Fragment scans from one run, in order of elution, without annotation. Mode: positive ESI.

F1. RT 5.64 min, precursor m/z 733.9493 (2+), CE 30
m/z 715.9625: 100
m/z 716.4636: 71
m/z 216.1228: 48
m/z 166.1586: 35
m/z 1265.7675: 30
m/z 367.2626: 21
m/z 202.1077: 16
m/z 567.3625: 15
m/z 1266.7766: 11
m/z 608.9005: 11
m/z 485.2894: 11
m/z 184.0739: 11
m/z 508.3465: 11
m/z 1133.7256: 11
m/z 982.5811: 10
m/z 298.2014: 10
m/z 533.3300: 10
m/z 432.7839: 9
m/z 284.1849: 9
m/z 716.9654: 9
m/z 868.9424: 9
m/z 325.7282: 9
m/z 285.1821: 8
m/z 674.8444: 8
m/z 1346.8073: 8
m/z 574.3725: 7

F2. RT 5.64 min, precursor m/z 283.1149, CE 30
m/z 156.0860: 100
m/z 108.8799: 87
m/z 204.0137: 83
m/z 109.9858: 81
m/z 133.1377: 79

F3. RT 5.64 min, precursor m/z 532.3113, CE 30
m/z 88.1119: 100
m/z 74.0957: 56
m/z 102.1272: 46
m/z 123.0801: 44
m/z 160.9794: 42
m/z 171.0448: 39

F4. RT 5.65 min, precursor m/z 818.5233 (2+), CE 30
m/z 800.5338: 100
m/z 801.0358: 80
m/z 184.0733: 50
m/z 166.1588: 22
m/z 1434.9091: 22
m/z 184.1696: 19
m/z 818.5293: 12
m/z 801.5352: 11
m/z 1435.9160: 11
m/z 1133.7135: 10
m/z 649.9449: 8
m/z 635.4615: 8
m/z 202.1072: 7
m/z 650.4392: 6
m/z 367.2632: 6
m/z 284.1852: 5
m/z 750.9985: 5
m/z 385.2712: 5
m/z 485.2881: 5
m/z 750.4861: 5
m/z 609.4088: 5
m/z 1051.6366: 5
m/z 608.9108: 5
m/z 617.9077: 5
m/z 1151.7362: 5
m/z 1417.9034: 5
m/z 517.3549: 4
m/z 1134.7166: 4
m/z 467.3173: 4
m/z 508.3488: 3
m/z 285.1801: 3
m/z 567.3685: 3
m/z 1416.8970: 3
m/z 1231.2306: 3
m/z 896.4496: 3
m/z 214.0332: 3

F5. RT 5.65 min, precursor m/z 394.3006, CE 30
m/z 394.2997: 100
m/z 195.1214: 23
m/z 168.2218: 18
m/z 90.5670: 16
m/z 62.1563: 16
m/z 77.1007: 16

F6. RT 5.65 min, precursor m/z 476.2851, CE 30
m/z 88.1118: 100
m/z 74.0968: 81
m/z 59.0604: 72
m/z 102.1283: 55

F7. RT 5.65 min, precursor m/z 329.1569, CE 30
m/z 329.1583: 100
m/z 255.1182: 93
m/z 137.0574: 85
m/z 270.9879: 84
m/z 80.0445: 84
m/z 267.7682: 82

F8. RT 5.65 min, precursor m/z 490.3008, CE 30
m/z 88.1120: 100
m/z 59.0603: 47
m/z 120.0576: 45
m/z 202.1088: 36
m/z 97.0645: 34
m/z 457.3609: 30
m/z 100.1123: 29
m/z 231.8155: 28
m/z 123.1156: 27

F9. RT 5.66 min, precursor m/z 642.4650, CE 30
m/z 642.4627: 100
m/z 542.3748: 59
m/z 502.3453: 44
m/z 119.0673: 23
m/z 600.0009: 22
m/z 551.4034: 20
m/z 322.1497: 20
m/z 184.0369: 20
m/z 355.0012: 19

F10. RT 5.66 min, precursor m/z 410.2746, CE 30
m/z 123.0801: 100
m/z 161.9229: 88
m/z 55.9600: 80
m/z 108.1037: 73

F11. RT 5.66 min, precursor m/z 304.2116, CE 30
m/z 293.4429: 100
m/z 116.5309: 97
m/z 71.2506: 96

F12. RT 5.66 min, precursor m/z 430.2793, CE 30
m/z 88.1121: 100
m/z 102.1278: 35
m/z 380.7837: 32
m/z 93.5870: 27
m/z 74.4401: 26
m/z 75.5480: 24

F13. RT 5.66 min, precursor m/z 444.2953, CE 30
m/z 88.1119: 100
m/z 74.0965: 39
m/z 307.1373: 38
m/z 433.2916: 35
m/z 271.0157: 33
m/z 215.9718: 33
m/z 55.9794: 31

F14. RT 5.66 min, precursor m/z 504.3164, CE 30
m/z 88.1119: 100
m/z 59.0605: 33
m/z 176.7082: 30
m/z 83.1050: 26

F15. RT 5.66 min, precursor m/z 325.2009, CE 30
m/z 109.0649: 100
m/z 208.4057: 87
m/z 57.4522: 77
m/z 159.3305: 62

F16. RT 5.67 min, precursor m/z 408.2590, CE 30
m/z 97.0651: 100
m/z 141.0902: 54
m/z 99.0439: 52
m/z 185.1359: 52
m/z 158.0840: 47
m/z 134.8621: 46
m/z 172.2071: 44

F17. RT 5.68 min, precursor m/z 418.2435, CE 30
m/z 88.1118: 100
m/z 99.0433: 47
m/z 74.0963: 46
m/z 151.8970: 38
m/z 102.1282: 37
m/z 230.7920: 35
m/z 123.0796: 33
m/z 296.7522: 33

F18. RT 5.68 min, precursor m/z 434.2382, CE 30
m/z 88.1120: 100
m/z 123.0802: 39
m/z 55.1520: 36
m/z 55.4954: 33
m/z 50.6653: 29
m/z 201.5765: 28

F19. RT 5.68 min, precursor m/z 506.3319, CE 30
m/z 88.1119: 100
m/z 97.0644: 32
m/z 210.2571: 29
m/z 59.0604: 28

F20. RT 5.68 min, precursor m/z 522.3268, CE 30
m/z 88.1118: 100
m/z 101.0592: 46
m/z 99.0433: 43
m/z 373.4164: 38
m/z 166.9828: 37

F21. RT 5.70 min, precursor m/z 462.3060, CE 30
m/z 88.1120: 100
m/z 102.1277: 54
m/z 59.0602: 36
m/z 270.7185: 33
m/z 153.9014: 33
m/z 59.0637: 31
m/z 189.2236: 31
m/z 81.9353: 29
m/z 218.8182: 26

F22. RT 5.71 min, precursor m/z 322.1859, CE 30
m/z 52.2657: 100
m/z 94.2421: 99
m/z 242.4699: 96
m/z 121.2638: 91

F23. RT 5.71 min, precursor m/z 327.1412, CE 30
m/z 64.0826: 100
m/z 123.0799: 91
m/z 97.0655: 83
m/z 56.9418: 81

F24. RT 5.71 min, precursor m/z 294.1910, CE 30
m/z 221.1186: 100
m/z 249.9949: 93
m/z 245.2944: 82
m/z 259.7264: 81

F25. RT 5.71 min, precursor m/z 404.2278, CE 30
m/z 88.1119: 100
m/z 97.0648: 23
m/z 59.1942: 22
m/z 60.6747: 22
m/z 77.2168: 22
m/z 66.3352: 22
m/z 52.4771: 20

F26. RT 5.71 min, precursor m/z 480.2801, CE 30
m/z 88.1121: 100
m/z 97.0650: 38
m/z 93.1054: 28
m/z 229.7362: 28
m/z 467.8438: 26

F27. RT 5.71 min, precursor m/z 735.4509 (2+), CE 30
m/z 716.9670: 100
m/z 216.1227: 64
m/z 716.4609: 60
m/z 166.1586: 48
m/z 715.9593: 47
m/z 717.4674: 33
m/z 1267.7601: 28
m/z 1266.7783: 25
m/z 1265.7600: 22
m/z 285.1842: 21
m/z 202.1075: 18
m/z 735.4558: 17
m/z 284.1876: 17
m/z 609.9116: 16
m/z 467.3114: 15
m/z 717.9692: 14
m/z 367.2595: 13
m/z 298.2018: 13
m/z 508.8540: 12
m/z 509.3580: 11
m/z 1134.7345: 10
m/z 844.5475: 10
m/z 609.4037: 10
m/z 632.0582: 10
m/z 768.4837: 10
m/z 533.8390: 10
m/z 534.3367: 9
m/z 454.6491: 9
m/z 242.9218: 9
m/z 817.1751: 9
m/z 1320.7379: 9
m/z 167.1634: 9
m/z 499.2982: 9
m/z 1133.7181: 8
m/z 193.3816: 8
m/z 386.2249: 8

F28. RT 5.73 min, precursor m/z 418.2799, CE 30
m/z 88.1119: 100
m/z 59.0604: 49
m/z 102.1274: 42
m/z 62.0044: 38
m/z 74.0964: 36
m/z 139.9998: 29

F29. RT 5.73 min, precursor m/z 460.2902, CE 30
m/z 88.1121: 100
m/z 119.0855: 76
m/z 59.0601: 35
m/z 102.1275: 30
m/z 407.8696: 30
m/z 146.8552: 29

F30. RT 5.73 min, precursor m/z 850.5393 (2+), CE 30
m/z 184.0727: 100
m/z 850.5421: 43
m/z 809.5065: 27
m/z 667.4926: 27
m/z 810.0125: 23
m/z 202.1065: 21
m/z 686.3118: 11
m/z 193.4589: 11
m/z 236.5432: 11
m/z 185.6628: 10
m/z 415.3399: 10

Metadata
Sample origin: Caenorhabditis elegans
Instrument: Thermo Orbitrap ID-X Tribrid
Material: whole worms (day 1 adults)
Genotype: osm-8(dr170) mutant
Medium: NGM plates with OP50, 51 mM NaCl
Time: day 1 adult
Method: positive mode lipidomics, C18
Run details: sample source: C.Elegans tissue
Study: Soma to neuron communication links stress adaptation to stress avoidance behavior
